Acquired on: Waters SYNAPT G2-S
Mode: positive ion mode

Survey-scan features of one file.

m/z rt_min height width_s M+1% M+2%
189.052 12.85 3.5e2 201 - -
353.079 12.85 3.3e2 48 - -
719.517 12.85 2.8e2 36 - -
233.078 12.91 1.1e3 112 - -
329.193 12.91 4.8e2 32 - -
221.163 12.91 4.3e2 40 - -
350.266 12.91 3.5e2 28 - -
154.098 12.91 2.9e2 44 - -
425.133 12.91 2.5e2 28 - -
218.108 12.99 7.3e2 32 - -
130.066 12.99 5.5e2 56 - -
151.098 12.99 4.7e2 32 - -
241.178 12.99 4.0e2 144 - -
150.092 12.99 3.5e2 36 - -
122.072 12.99 3.3e2 64 - -
299.179 12.99 2.2e2 36 - -
609.259 13.04 2.5e2 28 - -
126.067 13.04 2.5e2 60 - -
199.095 13.04 2.0e2 24 - -
373.220 13.12 4.7e2 33 - -
333.152 13.12 3.4e2 25 - -
273.132 13.12 2.8e2 28 - -
102.128 13.18 2.6e3 17 - -
232.897 13.18 2.3e3 20 - -
216.923 13.18 1.5e3 28 - -
165.114 13.18 1.4e3 24 - -
148.088 13.18 1.4e3 229 - -
384.844 13.18 8.8e2 20 - -
234.894 13.18 8.3e2 25 - -
452.832 13.18 7.5e2 20 - -
395.889 13.18 6.3e2 33 - -
250.868 13.18 6.0e2 56 - -
123.941 13.18 5.6e2 56 - -
337.235 13.18 4.3e2 64 - -
108.949 13.18 4.1e2 33 - -
531.865 13.18 3.3e2 20 - -
810.736 13.18 3.1e2 20 - -
761.562 13.18 2.9e2 28 - -
483.178 13.26 2.2e3 17 - -
598.833 13.26 2.1e3 17 - -
105.954 13.26 2.0e3 117 - -
144.983 13.26 1.9e3 168 - -
326.887 13.26 1.6e3 12 - -
436.859 13.26 1.5e3 17 - -
248.871 13.26 1.4e3 17 - -
274.873 13.26 1.3e3 12 - -
640.819 13.26 1.3e3 12 - -
708.805 13.26 1.1e3 25 - -
724.782 13.26 1.1e3 12 - -
260.898 13.26 1.1e3 12 - -
190.912 13.26 1.0e3 17 - -
100.113 13.26 1.0e3 28 - -
447.900 13.26 1.0e3 12 - -
410.850 13.26 9.8e2 12 - -
684.202 13.26 9.7e2 17 58 49
112.896 13.26 9.3e2 92 - -
259.915 13.26 9.0e2 25 - -
463.870 13.26 8.4e2 17 - -
656.796 13.26 8.0e2 17 - -
178.123 13.26 8.0e2 25 - -
506.843 13.26 6.1e2 20 - -
396.873 13.26 6.1e2 12 - -
642.817 13.26 5.8e2 25 - -
380.897 13.26 5.5e2 25 - -
698.772 13.26 5.2e2 12 - -
249.049 13.26 4.6e2 20 - -
190.109 13.26 4.4e2 64 - -
243.929 13.26 4.1e2 20 - -
683.813 13.26 4.1e2 32 - -
124.923 13.26 4.1e2 40 - -
327.904 13.26 3.6e2 17 - -
435.165 13.26 3.5e2 33 - -
590.802 13.26 3.3e2 20 - -
342.861 13.26 3.0e2 25 - -
292.073 13.26 2.6e2 76 - -
271.167 13.32 1.5e3 12 - -
163.098 13.32 1.3e3 101 - -
146.981 13.32 1.3e3 180 - -
231.122 13.32 1.1e3 24 - -
121.040 13.32 1.0e3 24 - -
107.967 13.32 9.3e2 32 - -
371.162 13.32 8.1e2 40 - -
290.074 13.32 6.9e2 64 - -
247.166 13.38 1.2e3 33 - -
206.887 13.38 4.1e2 20 - -
118.066 13.38 3.6e2 185 - -
109.970 13.46 1.9e3 21 - -
122.964 13.46 1.7e3 21 - -
130.959 13.46 1.5e3 16 - -
133.064 13.46 1.4e3 16 - -
105.964 13.46 8.3e2 24 - -
184.885 13.51 2.6e3 16 - -
156.890 13.51 1.8e3 16 - -
241.884 13.51 1.4e3 12 - -
213.889 13.51 1.1e3 28 - -
267.901 13.51 4.3e2 12 - -
220.112 13.51 3.3e2 47 - -
291.865 13.51 3.2e2 51 - -
158.003 13.51 2.6e2 20 - -
125.966 13.59 6.1e2 28 - -
107.961 13.59 5.9e2 16 - -
123.954 13.59 4.1e2 16 - -
154.990 13.59 2.5e2 28 - -
230.890 13.65 1.5e3 33 - -
114.964 13.65 8.1e2 23 - -
116.975 13.65 7.0e2 31 - -
160.965 13.65 5.2e2 51 - -
115.979 13.65 4.7e2 33 - -
139.963 13.65 4.2e2 47 - -
242.882 13.65 2.9e2 28 - -
125.954 13.65 2.1e2 31 - -
185.941 13.65 1.7e2 44 - -
111.969 13.73 1.3e3 39 - -
192.923 13.73 8.6e2 43 - -
173.931 13.73 6.1e2 83 - -
209.946 13.73 5.9e2 24 - -
138.961 13.73 5.5e2 28 - -
246.860 13.73 5.0e2 20 - -
325.870 13.73 3.5e2 28 - -
142.967 13.79 2.8e3 43 - -
217.860 13.79 5.8e2 41 - -
185.892 13.79 4.7e2 24 - -
295.838 13.79 4.3e2 20 - -
162.938 13.79 3.9e2 36 - -
145.930 13.79 3.9e2 43 - -
263.872 13.79 3.8e2 39 - -
248.902 13.79 2.5e2 39 - -
156.966 13.79 2.3e2 44 - -
267.370 13.79 2.3e2 62 - -
131.975 13.79 2.2e2 47 - -
172.977 13.84 2.4e3 32 - -
201.888 13.84 1.4e3 75 13 -
135.993 13.84 1.1e3 43 - -
411.755 13.84 1.0e3 35 24 -
149.954 13.84 8.8e2 31 - -
218.868 13.84 8.5e2 44 - -
290.857 13.84 7.6e2 39 - -
219.931 13.84 7.4e2 24 - -
240.392 13.84 5.6e2 24 - -
258.865 13.84 4.6e2 32 - -
187.405 13.84 4.5e2 24 - -
136.463 13.84 4.4e2 39 - -
226.395 13.84 4.4e2 39 - -
151.946 13.84 4.3e2 28 - -
402.809 13.84 3.5e2 28 - -
409.762 13.84 3.5e2 23 - -
233.877 13.84 3.3e2 47 - -
425.782 13.84 3.3e2 44 - -
408.788 13.84 3.0e2 28 - -
171.420 13.84 3.0e2 35 - -
329.846 13.84 2.6e2 16 - -
231.960 13.84 1.9e2 39 - -
262.857 13.92 1.8e3 44 - -
131.951 13.92 1.5e3 51 - -
234.863 13.92 1.1e3 47 - -
303.884 13.92 7.3e2 52 - -
258.885 13.92 6.9e2 55 - -
348.888 13.92 6.4e2 20 - -
453.785 13.92 3.9e2 28 - -
205.415 13.92 3.6e2 20 - -
408.854 13.92 3.5e2 20 - -
112.980 13.92 3.2e2 44 - -
347.820 13.92 3.0e2 47 - -
210.408 13.92 2.9e2 28 - -
173.080 13.92 2.4e2 23 - -
343.809 13.92 2.3e2 55 - -
172.862 13.98 5.9e2 36 - -
124.977 13.98 4.7e2 41 - -
243.901 13.98 4.2e2 32 - -
176.936 13.98 3.5e2 36 - -
182.933 13.98 3.4e2 28 - -
293.855 13.98 3.0e2 39 - -
231.893 13.98 2.9e2 47 - -
207.945 13.98 2.7e2 39 - -
280.871 13.98 2.5e2 36 - -
326.867 13.98 2.3e2 32 - -
235.874 13.98 2.3e2 55 - -
275.888 14.06 1.2e3 36 - -
367.827 14.06 9.4e2 51 - -
131.963 14.06 5.1e2 43 - -
251.909 14.06 4.9e2 47 - -
276.883 14.06 4.6e2 36 - -
100.933 14.06 4.2e2 75 - -
220.931 14.06 3.7e2 31 - -
202.896 14.06 3.4e2 36 - -
383.215 14.06 2.6e2 24 - -
232.987 14.06 2.5e2 51 - -
177.128 14.06 2.5e2 32 - -
194.944 14.06 2.4e2 23 - -
410.818 14.06 2.3e2 36 - -
446.804 14.06 1.8e2 39 - -
247.891 14.11 1.2e3 31 - -
297.876 14.11 4.1e2 55 - -
183.931 14.11 3.6e2 47 - -
301.846 14.11 2.7e2 32 - -
129.983 14.11 2.5e2 55 - -
295.866 14.11 2.5e2 31 - -
172.922 14.11 2.3e2 16 - -
157.896 14.11 2.3e2 62 - -
191.921 14.11 2.3e2 28 - -
